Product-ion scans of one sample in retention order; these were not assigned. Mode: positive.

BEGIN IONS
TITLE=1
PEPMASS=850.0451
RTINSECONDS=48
175.9920 6
226.9162 6
227.8994 5
236.9642 5
248.9256 9
319.8308 5
319.9250 7
320.9044 4
321.9288 6
357.9215 5
391.9038 5
431.9601 7
449.9635 6
451.9624 5
543.9595 8
581.9617 5
655.9676 6
675.4962 5
675.9214 7
675.9830 21
694.0131 4
787.9926 6
807.8085 5
807.9984 100
808.9988 26
809.0722 6
810.0195 7
850.0411 33
END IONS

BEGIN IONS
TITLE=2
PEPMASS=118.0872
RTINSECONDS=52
118.0666 14
118.0861 100
118.1210 18
118.1430 5
END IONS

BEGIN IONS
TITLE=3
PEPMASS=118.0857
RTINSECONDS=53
117.9311 4
118.0863 100
118.3869 6
118.4087 5
END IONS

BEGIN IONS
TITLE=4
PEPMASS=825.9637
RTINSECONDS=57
228.8861 12
259.9574 8
268.8808 7
294.8894 5
320.9268 5
339.8875 8
339.9525 5
354.0540 13
359.8889 5
362.8945 6
393.8918 6
413.9236 6
413.9572 8
419.9196 8
447.9104 6
449.9306 9
466.9733 6
470.9023 5
474.9149 6
545.9545 7
564.7173 11
581.9119 6
581.9529 6
637.8467 5
675.9675 5
822.0474 7
823.7993 5
825.9698 100
END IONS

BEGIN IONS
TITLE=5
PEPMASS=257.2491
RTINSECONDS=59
86.0822 22
197.1000 19
197.1305 100
200.9859 14
229.0347 21
236.0025 16
237.2138 16
255.0486 13
257.2485 34
END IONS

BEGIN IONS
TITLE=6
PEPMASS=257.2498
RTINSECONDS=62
103.0723 20
161.0930 22
169.9924 19
179.0622 22
197.0370 24
197.1299 100
207.0598 22
211.1413 19
218.1049 10
END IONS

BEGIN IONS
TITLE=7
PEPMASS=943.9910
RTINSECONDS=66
185.0737 26
234.1151 17
329.2744 5
342.9165 5
400.9806 23
407.8049 25
436.9851 11
456.1764 14
474.7862 6
534.9318 16
571.7253 10
581.8322 6
601.9149 8
655.9742 16
670.4450 10
731.9306 13
750.5522 12
754.6393 14
757.4653 11
765.7142 15
790.0052 15
818.7602 20
918.7789 12
941.0145 5
943.9940 100
END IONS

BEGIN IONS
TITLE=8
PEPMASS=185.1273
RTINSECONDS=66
148.9688 19
157.1379 18
167.1174 25
169.0688 4
180.0194 17
185.1241 100
END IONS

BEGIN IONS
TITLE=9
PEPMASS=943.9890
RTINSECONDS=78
211.1396 13
251.0745 14
278.8759 12
341.9265 16
360.8849 19
408.8972 8
420.7030 14
477.3703 13
486.1454 16
491.9522 7
507.6995 8
509.8992 10
530.9660 7
541.5947 11
552.6021 10
598.9002 17
614.6390 14
664.8215 8
715.9678 5
745.0668 11
762.0374 7
769.8237 9
884.7380 9
894.7924 9
901.9018 19
902.0058 9
936.6831 7
943.9913 100
END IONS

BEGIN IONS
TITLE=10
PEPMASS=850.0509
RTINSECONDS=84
207.1036 3
227.9129 7
231.9254 4
236.9583 9
243.9412 3
248.8573 3
299.9296 6
319.9299 11
339.9559 4
359.9539 7
451.9557 7
480.0304 4
523.9233 6
543.9658 6
544.9508 6
563.9552 3
563.9825 3
605.9933 5
655.9629 4
656.0079 3
675.9927 10
693.9641 4
807.8962 8
808.0049 100
809.0111 18
809.0907 3
809.9972 5
850.0432 34
END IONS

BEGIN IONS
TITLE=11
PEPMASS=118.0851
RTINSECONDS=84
92.0469 14
118.0826 100
END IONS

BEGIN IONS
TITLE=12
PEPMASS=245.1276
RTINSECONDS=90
98.0493 23
120.0733 81
185.0765 88
200.1035 100
217.1396 45
223.9184 84
227.0883 68
END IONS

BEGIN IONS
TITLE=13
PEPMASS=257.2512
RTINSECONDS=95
85.0943 48
169.0148 24
181.1207 46
197.1295 100
198.1141 28
198.1365 29
223.0568 32
234.9621 12
239.1459 29
241.2216 54
END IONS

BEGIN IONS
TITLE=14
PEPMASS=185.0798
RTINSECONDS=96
109.0230 22
142.9418 10
157.1329 17
167.0954 21
185.0761 100
END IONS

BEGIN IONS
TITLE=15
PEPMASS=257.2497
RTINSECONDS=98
85.0921 29
126.1062 18
197.0924 15
197.1313 100
198.1277 19
221.2025 18
244.2473 12
END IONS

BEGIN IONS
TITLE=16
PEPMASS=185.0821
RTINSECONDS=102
83.0121 26
124.0712 31
140.1096 35
157.1319 26
161.9706 24
163.9337 26
167.0756 33
168.0746 43
177.0131 58
185.0784 100
END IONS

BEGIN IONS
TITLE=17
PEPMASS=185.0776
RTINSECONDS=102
116.9793 75
140.0987 70
143.0781 75
161.9267 100
163.1070 47
170.9734 67
179.9807 64
181.1171 49
END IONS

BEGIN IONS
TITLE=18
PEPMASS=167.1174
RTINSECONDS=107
125.9953 15
139.1192 10
139.9802 9
143.9927 14
150.0554 9
162.0117 15
167.1206 100
END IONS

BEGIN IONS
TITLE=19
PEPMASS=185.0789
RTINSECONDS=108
98.9896 58
141.9568 31
143.9959 12
155.0510 41
160.9794 26
162.9813 38
163.1153 63
179.9888 28
185.0797 100
END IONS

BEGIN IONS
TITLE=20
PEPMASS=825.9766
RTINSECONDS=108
219.1087 26
230.0131 10
245.8931 23
247.9281 8
263.9033 8
265.8698 15
267.1138 15
299.9139 11
355.9044 11
388.1490 9
405.0846 8
418.9159 9
456.8075 7
469.8855 13
469.9120 7
509.8089 12
559.9264 10
562.9281 7
581.9641 8
583.9098 18
596.9662 14
622.0405 8
634.8218 8
637.7956 16
694.0474 7
696.0132 10
792.9363 15
825.9673 100
END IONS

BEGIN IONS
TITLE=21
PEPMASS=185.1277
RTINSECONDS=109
86.1043 7
133.0075 5
139.1137 9
163.1188 15
167.1469 11
180.9823 4
185.1278 100
END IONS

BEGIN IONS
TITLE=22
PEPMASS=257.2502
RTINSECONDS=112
162.0045 20
173.1623 23
197.1264 100
198.1299 24
199.1761 19
242.0069 13
257.2481 25
END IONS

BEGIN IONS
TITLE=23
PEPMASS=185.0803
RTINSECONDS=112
140.1091 100
161.9465 65
179.0079 89
181.0090 67
END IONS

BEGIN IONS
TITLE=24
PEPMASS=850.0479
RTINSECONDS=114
177.0441 3
228.9097 2
234.9594 2
245.9317 3
267.0257 3
299.9249 4
307.9803 3
319.9428 3
328.9650 4
328.9863 3
339.9439 3
368.9798 3
391.9370 4
451.9542 6
471.9527 2
543.9671 4
563.9041 3
563.9634 5
655.9805 4
675.9603 5
676.0123 2
807.6674 3
807.8235 5
808.0010 100
808.9202 4
809.0013 14
839.0524 3
850.0475 34
END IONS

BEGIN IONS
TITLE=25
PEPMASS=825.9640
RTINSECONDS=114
206.1028 13
217.0808 13
245.8923 16
249.1279 14
251.0563 10
263.8950 15
267.1063 11
302.1498 14
335.9015 11
337.9036 15
355.8663 10
357.8766 18
368.7621 16
388.9122 13
435.9773 11
466.9933 9
548.9082 11
561.1397 14
561.9343 11
581.9186 9
627.9920 10
693.9710 11
710.9578 10
711.9443 15
817.7352 10
822.0323 16
822.8911 9
825.9534 100
END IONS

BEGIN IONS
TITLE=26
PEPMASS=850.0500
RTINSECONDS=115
165.9507 3
194.9745 3
196.9972 3
227.9327 3
232.9243 3
233.1127 3
235.9840 3
236.9681 3
248.9114 10
299.9189 8
319.9301 10
359.9052 3
385.0095 3
449.9910 3
451.9499 7
563.9695 5
655.9952 5
675.9791 9
676.9791 5
695.9871 3
807.6644 3
807.8491 8
807.8995 11
807.9975 100
808.9311 6
809.0105 20
810.0336 3
850.0494 46
END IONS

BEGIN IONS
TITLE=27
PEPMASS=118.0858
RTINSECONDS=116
118.0888 100
END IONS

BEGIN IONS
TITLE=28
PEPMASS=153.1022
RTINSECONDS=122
135.0679 14
153.1022 100
END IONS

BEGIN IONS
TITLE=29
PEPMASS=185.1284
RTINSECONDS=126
117.0313 38
121.1552 14
142.9382 35
142.9910 15
160.9523 25
162.9630 20
167.1017 23
169.1288 32
179.1043 28
185.1283 100
END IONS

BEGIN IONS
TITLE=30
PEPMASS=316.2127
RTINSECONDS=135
102.0854 16
120.9643 7
123.1186 8
185.0757 6
196.9902 5
209.0064 8
237.1164 4
313.9784 4
316.2164 100
END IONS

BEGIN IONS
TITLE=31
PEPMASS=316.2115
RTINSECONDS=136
102.0818 11
149.0574 11
207.0419 3
219.0892 8
316.2137 100
END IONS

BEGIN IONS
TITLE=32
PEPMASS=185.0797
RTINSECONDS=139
84.9591 36
136.9522 28
145.9334 27
159.9671 28
160.9691 9
167.1366 24
168.1351 17
178.9893 20
185.0764 100
END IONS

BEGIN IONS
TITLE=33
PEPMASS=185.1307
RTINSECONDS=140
114.0915 9
140.1036 11
141.9487 12
156.1210 5
160.9770 14
162.0004 15
185.1293 100
END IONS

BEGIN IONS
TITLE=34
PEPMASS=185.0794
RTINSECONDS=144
142.9548 16
158.1365 14
161.9702 14
166.1300 8
167.1018 11
179.0274 11
179.9750 22
185.0795 100
END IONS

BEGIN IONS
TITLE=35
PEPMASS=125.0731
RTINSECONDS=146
84.9528 30
91.0366 16
102.9740 37
125.0729 100
END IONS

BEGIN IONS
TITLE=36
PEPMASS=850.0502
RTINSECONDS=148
228.9202 3
290.9252 3
299.9247 5
328.9624 3
328.9799 3
339.9495 6
340.9068 3
359.9498 7
409.8284 3
411.9376 7
431.9533 3
451.9533 7
471.9642 3
502.2013 3
521.9341 4
526.5427 4
543.9433 5
544.9447 4
563.9541 5
655.8953 4
675.9832 17
676.4506 3
695.9803 3
807.9308 10
808.0057 100
809.0099 26
809.9917 3
850.0500 47
END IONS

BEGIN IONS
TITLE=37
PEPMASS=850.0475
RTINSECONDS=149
164.9603 4
175.9909 3
227.8957 3
245.9310 3
246.9194 4
299.9258 4
319.9329 7
324.9545 3
328.9774 3
339.9070 3
341.9081 3
344.9285 4
391.9403 4
411.9242 4
431.9456 5
451.9418 3
469.9548 3
503.9187 3
543.9581 5
548.8943 4
563.9566 7
583.9816 3
584.9903 3
675.9863 16
807.8608 4
808.0077 100
808.9844 16
850.0496 60
END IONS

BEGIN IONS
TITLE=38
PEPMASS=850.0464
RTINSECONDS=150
173.9846 4
174.0033 4
211.1493 5
229.0783 4
233.1287 4
297.9104 4
299.9276 6
304.1470 5
317.9382 7
319.9273 7
328.9802 4
339.9461 5
359.9250 4
425.0172 4
432.9268 4
471.9715 7
523.9525 5
544.8995 4
551.9810 5
563.9667 9
655.1689 5
675.9415 9
675.9858 13
808.0010 100
808.9407 7
809.0107 20
810.0068 4
850.0569 29
END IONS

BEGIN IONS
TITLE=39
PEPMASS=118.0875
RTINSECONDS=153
117.0522 17
118.0664 14
118.0868 100
118.3205 5
END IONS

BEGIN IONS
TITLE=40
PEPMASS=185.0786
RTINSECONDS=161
157.1380 42
161.0710 27
161.1016 30
163.1209 54
165.1425 21
167.1348 25
185.0794 100
END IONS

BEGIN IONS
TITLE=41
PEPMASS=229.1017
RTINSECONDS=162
134.0179 25
169.1022 9
171.1124 16
171.9952 14
181.1004 100
184.1280 22
212.1005 39
212.1286 22
END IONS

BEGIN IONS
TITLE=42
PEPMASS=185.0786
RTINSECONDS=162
131.9662 100
END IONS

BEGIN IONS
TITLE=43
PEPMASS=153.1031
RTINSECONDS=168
152.0209 23
152.0425 13
152.1506 21
153.0374 18
153.0525 18
153.1048 100
END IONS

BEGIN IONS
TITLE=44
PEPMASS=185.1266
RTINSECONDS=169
97.0878 16
98.9865 16
112.1098 17
160.9854 11
178.9746 12
181.1246 12
181.9590 17
185.1232 100
END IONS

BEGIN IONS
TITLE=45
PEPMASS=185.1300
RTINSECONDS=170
86.0916 100
163.0089 96
163.0975 81
167.1049 96
END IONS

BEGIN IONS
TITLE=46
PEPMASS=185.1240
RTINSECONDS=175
114.0883 24
145.1081 16
145.1221 20
161.9603 22
162.0127 18
163.1167 42
167.1320 19
179.0430 31
185.1276 100
END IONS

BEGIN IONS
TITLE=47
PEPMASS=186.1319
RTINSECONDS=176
111.0996 76
127.0932 100
157.1379 100
162.0011 73
163.1178 96
164.0703 93
164.1037 71
164.1210 38
169.1242 69
170.0887 53
177.0023 76
181.9479 89
END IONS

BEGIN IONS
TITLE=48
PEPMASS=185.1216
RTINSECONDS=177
75.0137 79
125.9552 73
138.0640 70
139.0928 100
144.0755 82
163.0821 55
163.1282 98
166.1286 36
177.9794 20
181.0174 67
181.1305 67
END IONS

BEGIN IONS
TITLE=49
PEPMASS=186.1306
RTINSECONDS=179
86.0685 98
113.0336 31
139.0851 74
179.9662 68
181.1300 92
181.9446 100
END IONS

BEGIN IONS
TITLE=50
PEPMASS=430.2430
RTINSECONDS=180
123.1176 21
176.0939 11
177.0888 10
189.0457 10
213.9908 8
216.1267 53
218.1371 12
219.0955 16
235.1346 8
263.0439 3
297.0424 13
309.1771 6
327.2915 7
331.2266 9
391.0959 7
391.2419 9
395.0128 7
411.1238 5
430.2474 100
END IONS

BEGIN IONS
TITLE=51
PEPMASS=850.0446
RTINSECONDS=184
136.0023 5
211.1414 5
227.9332 3
247.9249 6
248.9169 5
255.0678 3
271.1041 4
289.0119 3
297.9335 4
299.9203 5
342.9414 4
350.9699 4
388.9813 4
402.9483 4
412.9219 3
451.9530 4
543.9533 9
563.9747 5
655.9906 5
675.9874 9
695.9794 4
789.0023 4
807.7829 4
808.0013 100
808.9960 19
810.9775 4
830.1525 4
850.0472 28
END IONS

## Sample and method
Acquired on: maXis
Study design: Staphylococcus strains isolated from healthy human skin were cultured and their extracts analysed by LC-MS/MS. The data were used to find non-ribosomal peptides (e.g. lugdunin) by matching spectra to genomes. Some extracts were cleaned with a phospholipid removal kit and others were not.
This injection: run type: blank
Data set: Staphylococcus healthy skin isolates
